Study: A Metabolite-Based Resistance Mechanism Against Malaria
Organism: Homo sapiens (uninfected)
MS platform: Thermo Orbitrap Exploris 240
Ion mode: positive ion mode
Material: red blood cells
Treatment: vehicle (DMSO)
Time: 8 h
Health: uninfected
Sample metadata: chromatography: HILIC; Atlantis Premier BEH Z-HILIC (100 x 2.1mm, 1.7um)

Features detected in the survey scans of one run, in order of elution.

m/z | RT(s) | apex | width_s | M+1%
118.086 | 339 | 4.4e5 | 23 | -
314.057 | 339 | 8.1e4 | 13 | -
260.053 | 339 | 6.8e4 | 16 | -
317.089 | 339 | 5.5e4 | 12 | -
92.110 | 340 | 4.5e5 | 7 | -
759.270 | 340 | 1.4e5 | 20 | 48
319.222 | 340 | 1.3e5 | 15 | -
325.152 | 340 | 9.4e4 | 9 | -
204.086 | 340 | 6.4e4 | 27 | -
408.206 | 341 | 2.2e5 | 11 | -
132.106 | 341 | 1.7e5 | 7 | -
144.113 | 341 | 1.4e5 | 5 | -
177.131 | 342 | 5.3e5 | 9 | -
166.084 | 342 | 4.0e5 | 18 | -
144.096 | 342 | 2.4e5 | 11 | -
144.109 | 342 | 2.3e5 | 9 | -
144.093 | 342 | 1.5e5 | 9 | -
274.122 | 342 | 1.4e5 | 22 | 18
309.118 | 342 | 7.4e4 | 24 | -
84.080 | 343 | 8.8e4 | 22 | -
97.076 | 344 | 1.0e5 | 24 | -
84.081 | 344 | 6.3e4 | 10 | -
275.196 | 344 | 6.0e4 | 10 | -
176.133 | 345 | 7.1e4 | 12 | -
329.207 | 346 | 2.8e5 | 9 | 19
194.117 | 347 | 3.0e5 | 7 | -
190.143 | 347 | 9.6e4 | 20 | -
178.086 | 347 | 9.3e4 | 12 | -
233.078 | 347 | 7.8e4 | 70 | -
195.122 | 347 | 3.9e5 | 8 | -
111.091 | 351 | 5.1e5 | 15 | -
261.181 | 351 | 3.5e5 | 15 | -
184.133 | 353 | 4.2e5 | 6 | -
120.090 | 354 | 2.9e5 | 6 | -
293.207 | 354 | 5.7e4 | 10 | -
188.128 | 355 | 4.4e5 | 5 | -
118.104 | 355 | 9.6e4 | 6 | -
226.143 | 356 | 1.1e5 | 15 | 15
164.128 | 356 | 8.3e4 | 14 | -
118.104 | 357 | 1.3e5 | 5 | -
158.040 | 357 | 7.9e4 | 20 | -
72.081 | 358 | 1.2e5 | 17 | -
118.099 | 358 | 6.4e4 | 16 | -
508.002 | 360 | 1.2e5 | 51 | -
118.094 | 360 | 1.0e5 | 14 | -
195.091 | 360 | 5.6e4 | 19 | -
120.090 | 360 | 4.3e5 | 5 | -
140.068 | 360 | 3.1e5 | 19 | -
118.076 | 360 | 7.3e4 | 17 | -
118.092 | 361 | 2.2e5 | 7 | -
118.068 | 361 | 1.2e5 | 12 | -
118.079 | 361 | 1.1e5 | 17 | -
118.074 | 361 | 8.0e4 | 15 | -
118.090 | 362 | 4.0e5 | 9 | -
118.090 | 362 | 3.3e5 | 10 | -
118.081 | 362 | 2.5e5 | 6 | -
346.233 | 362 | 2.2e5 | 15 | 19
118.075 | 362 | 1.0e5 | 12 | -
118.095 | 362 | 9.2e4 | 11 | -
118.071 | 362 | 9.0e4 | 13 | -
118.097 | 362 | 8.1e4 | 10 | -
257.147 | 363 | 2.8e5 | 13 | 15
273.121 | 363 | 2.1e5 | 14 | -
358.233 | 364 | 1.9e5 | 10 | 19
119.083 | 366 | 4.3e5 | 18 | 6
157.045 | 366 | 5.7e4 | 21 | -
166.086 | 367 | 9.5e4 | 7 | 19
296.083 | 367 | 5.6e4 | 11 | -
230.186 | 367 | 5.4e4 | 13 | -
305.207 | 368 | 1.8e5 | 9 | 22
188.122 | 368 | 1.2e5 | 6 | -
188.120 | 368 | 7.0e4 | 10 | -
194.117 | 369 | 4.0e5 | 22 | -
170.117 | 369 | 1.1e5 | 6 | -
190.107 | 370 | 9.6e4 | 10 | -
177.133 | 371 | 5.0e5 | 6 | -
193.020 | 372 | 2.4e5 | 11 | -
189.125 | 372 | 1.1e5 | 9 | -
205.126 | 372 | 8.3e4 | 19 | -
176.122 | 372 | 5.8e4 | 13 | -
383.138 | 373 | 5.6e5 | 9 | 16
188.133 | 373 | 1.9e5 | 11 | -
162.076 | 373 | 7.9e4 | 11 | -
160.097 | 373 | 5.6e4 | 8 | -
190.143 | 374 | 3.6e5 | 7 | 11
130.159 | 374 | 2.9e5 | 30 | -
133.032 | 374 | 2.5e5 | 12 | -
188.123 | 374 | 1.7e5 | 7 | -
104.053 | 374 | 1.4e5 | 11 | -
258.127 | 374 | 1.1e5 | 10 | -
138.048 | 374 | 9.3e4 | 11 | -
241.148 | 374 | 6.8e4 | 13 | -
171.149 | 375 | 2.5e5 | 74 | -
176.123 | 375 | 1.3e5 | 9 | -
170.117 | 376 | 3.2e5 | 11 | -
208.100 | 376 | 1.3e5 | 9 | -
203.223 | 376 | 1.2e5 | 12 | 12
176.124 | 376 | 9.7e4 | 8 | -
60.056 | 376 | 8.6e4 | 11 | -
158.068 | 376 | 7.9e4 | 12 | -
155.069 | 376 | 7.4e4 | 11 | -
109.063 | 376 | 6.8e4 | 12 | -
146.165 | 377 | 4.8e5 | 14 | 7
150.112 | 377 | 4.3e5 | 8 | 8
278.117 | 377 | 1.8e5 | 11 | 14
241.161 | 377 | 1.1e5 | 15 | -
241.146 | 377 | 8.6e4 | 27 | -
218.094 | 377 | 8.3e4 | 11 | -
276.101 | 377 | 5.4e4 | 10 | -
276.155 | 378 | 1.6e5 | 23 | -
174.112 | 378 | 1.5e5 | 6 | -
177.125 | 378 | 6.8e4 | 11 | -
212.128 | 378 | 5.5e4 | 11 | -
202.143 | 379 | 1.4e5 | 20 | 13
146.111 | 381 | 6.8e4 | 5 | -
83.060 | 382 | 2.2e5 | 10 | -
146.112 | 382 | 1.8e5 | 5 | -
87.044 | 384 | 7.9e4 | 15 | -
177.131 | 384 | 4.3e5 | 5 | -
147.114 | 384 | 1.5e5 | 13 | -
188.131 | 385 | 2.2e5 | 4 | 16
214.144 | 386 | 1.5e5 | 22 | -
238.144 | 386 | 6.4e4 | 17 | -
188.133 | 387 | 8.2e4 | 9 | -
251.069 | 388 | 2.0e5 | 15 | -
188.133 | 388 | 8.2e4 | 7 | -
146.124 | 390 | 9.1e4 | 14 | -
167.013 | 390 | 6.7e4 | 75 | -
90.055 | 391 | 1.4e5 | 27 | -
83.060 | 393 | 2.1e5 | 19 | -
388.317 | 394 | 6.8e4 | 43 | 24
115.086 | 395 | 8.0e4 | 29 | -
146.092 | 396 | 5.3e5 | 4 | 5
195.123 | 396 | 3.6e5 | 96 | -
194.117 | 397 | 5.0e5 | 31 | -
232.110 | 397 | 3.4e5 | 9 | 12
130.159 | 397 | 3.3e5 | 20 | -
113.107 | 398 | 3.4e5 | 43 | -
230.113 | 401 | 1.7e5 | 14 | 10
158.117 | 401 | 1.1e5 | 10 | 9
90.091 | 402 | 1.3e5 | 71 | -
242.152 | 403 | 1.1e5 | 58 | -
168.113 | 403 | 8.1e4 | 13 | -
230.138 | 403 | 6.0e4 | 10 | -
293.149 | 403 | 5.5e4 | 9 | -
278.117 | 404 | 4.2e5 | 10 | 13
88.076 | 404 | 3.1e5 | 44 | -
115.123 | 404 | 2.2e5 | 37 | 9
212.106 | 404 | 1.1e5 | 14 | -
168.069 | 405 | 2.0e5 | 29 | 7
241.162 | 405 | 1.2e5 | 54 | -
241.161 | 405 | 1.1e5 | 22 | -
356.986 | 405 | 5.9e4 | 6 | -
113.107 | 406 | 3.2e5 | 10 | -
189.987 | 406 | 1.1e5 | 8 | -
310.062 | 406 | 8.6e4 | 12 | -
217.154 | 406 | 8.3e4 | 8 | -
174.014 | 406 | 8.2e4 | 8 | -
341.012 | 406 | 8.0e4 | 6 | -
75.100 | 408 | 2.2e5 | 7 | -
148.097 | 409 | 1.1e5 | 12 | -
241.147 | 409 | 9.2e4 | 29 | -
198.052 | 409 | 4.4e5 | 6 | -
160.092 | 409 | 1.0e5 | 6 | -
88.076 | 410 | 3.7e5 | 6 | -
588.211 | 410 | 7.4e4 | 16 | 31
294.088 | 410 | 5.5e4 | 12 | -
276.155 | 411 | 3.2e5 | 11 | 12
204.134 | 411 | 3.2e5 | 8 | 10
185.983 | 411 | 2.1e5 | 68 | 8
182.117 | 411 | 1.7e5 | 10 | -
89.107 | 411 | 5.9e4 | 20 | -
162.112 | 412 | 3.6e5 | 6 | -
166.086 | 412 | 1.0e5 | 63 | -
447.342 | 412 | 6.0e4 | 9 | -
119.089 | 413 | 5.6e5 | 8 | 3
76.094 | 413 | 5.2e5 | 9 | -
244.111 | 413 | 4.5e5 | 10 | 10
146.165 | 413 | 3.6e5 | 14 | -
218.150 | 413 | 3.3e5 | 8 | -
203.223 | 413 | 2.1e5 | 14 | 9
116.070 | 413 | 1.8e5 | 58 | -
104.070 | 413 | 1.6e5 | 15 | -
162.101 | 413 | 1.2e5 | 16 | -
122.099 | 413 | 8.9e4 | 10 | -
200.121 | 413 | 8.0e4 | 17 | -
118.089 | 413 | 7.8e4 | 7 | -
160.102 | 413 | 6.0e4 | 15 | -
619.163 | 413 | 5.7e4 | 12 | -
733.255 | 413 | 5.5e4 | 6 | -
88.075 | 415 | 3.6e5 | 4 | -
273.138 | 415 | 8.8e4 | 15 | -
263.008 | 415 | 8.4e4 | 5 | -
130.159 | 417 | 3.5e5 | 14 | -
375.321 | 417 | 1.9e5 | 6 | 22
160.093 | 417 | 1.1e5 | 9 | -
88.076 | 418 | 3.7e5 | 6 | -
184.985 | 418 | 3.0e5 | 43 | -
121.087 | 418 | 2.6e5 | 3 | -
112.095 | 418 | 1.2e5 | 73 | -
